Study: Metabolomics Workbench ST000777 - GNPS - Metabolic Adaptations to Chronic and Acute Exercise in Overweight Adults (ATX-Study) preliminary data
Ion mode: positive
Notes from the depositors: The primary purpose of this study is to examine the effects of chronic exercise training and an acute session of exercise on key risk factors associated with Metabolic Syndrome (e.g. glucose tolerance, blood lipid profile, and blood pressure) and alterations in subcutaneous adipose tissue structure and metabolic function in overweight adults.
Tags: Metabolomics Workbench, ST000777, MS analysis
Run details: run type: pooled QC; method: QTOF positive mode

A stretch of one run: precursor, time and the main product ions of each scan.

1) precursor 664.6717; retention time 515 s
strong (>30%): 646.6382 629.5405 664.6646
medium (5-30%): 608.4043 552.3278 496.2757 279.2905 278.2809 370.3563 628.6360 280.2956 495.2634 298.3007 647.5682

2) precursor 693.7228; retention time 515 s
strong (>30%): 693.7181 658.5879
medium (5-30%): 88.1137 262.2522 630.6301 676.5893 396.3664 338.2745 395.3761 658.5582 606.6164 396.3521 393.3398 675.6681

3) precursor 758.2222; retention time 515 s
strong (>30%): 758.2225
medium (5-30%): 281.0501 503.1057 341.0253 429.0932 355.0703 184.0742
weak (<5%): 221.0858 415.0441 147.0664 415.0190 400.9807 207.0298 73.0458

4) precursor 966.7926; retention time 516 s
strong (>30%): 879.7028
medium (5-30%): 881.6721 601.4961 900.6816 878.6951 906.6435 841.6170 603.5143 282.2833 949.7185
weak (<5%): 884.6999 876.6537 184.0795

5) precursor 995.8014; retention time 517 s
strong (>30%): 995.7958
medium (5-30%): 935.6562 977.7109 912.4936
weak (<5%): 910.7159 837.6907 935.7080 959.6965 304.0285 910.7333 977.8353 59.0631 935.5829 927.6992

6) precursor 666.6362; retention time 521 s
strong (>30%): 666.6342 648.6279 631.5621
medium (5-30%): 184.0712 606.3956 551.5087 369.3527 264.2646 264.2742 631.5856 339.2900 311.2952 630.6359 631.5345

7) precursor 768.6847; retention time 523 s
strong (>30%): 768.6862
medium (5-30%): 88.1123 184.0751
weak (<5%): 627.5292 467.3655 282.2790 308.2942 377.3265

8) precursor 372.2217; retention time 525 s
strong (>30%): 355.1179 327.1995 372.2224 89.0608
medium (5-30%): 166.0787 88.1152

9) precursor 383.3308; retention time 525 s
strong (>30%): 383.3290
medium (5-30%): 88.1125 339.0259
weak (<5%): 271.1497 262.9229 262.9412

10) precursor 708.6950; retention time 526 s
strong (>30%): 708.7006 411.3450
medium (5-30%): 547.4836 519.4382 491.4157 575.5054 409.3343 690.6714 673.5843 437.3511 369.3542 463.3710 439.3833 437.3718

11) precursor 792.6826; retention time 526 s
strong (>30%): 792.6851
medium (5-30%): 310.3087 385.2707 88.1124 184.0758

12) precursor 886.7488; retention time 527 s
strong (>30%): 851.7137 886.7396
medium (5-30%): 595.4726 571.4724 868.7398 573.4838 575.5150
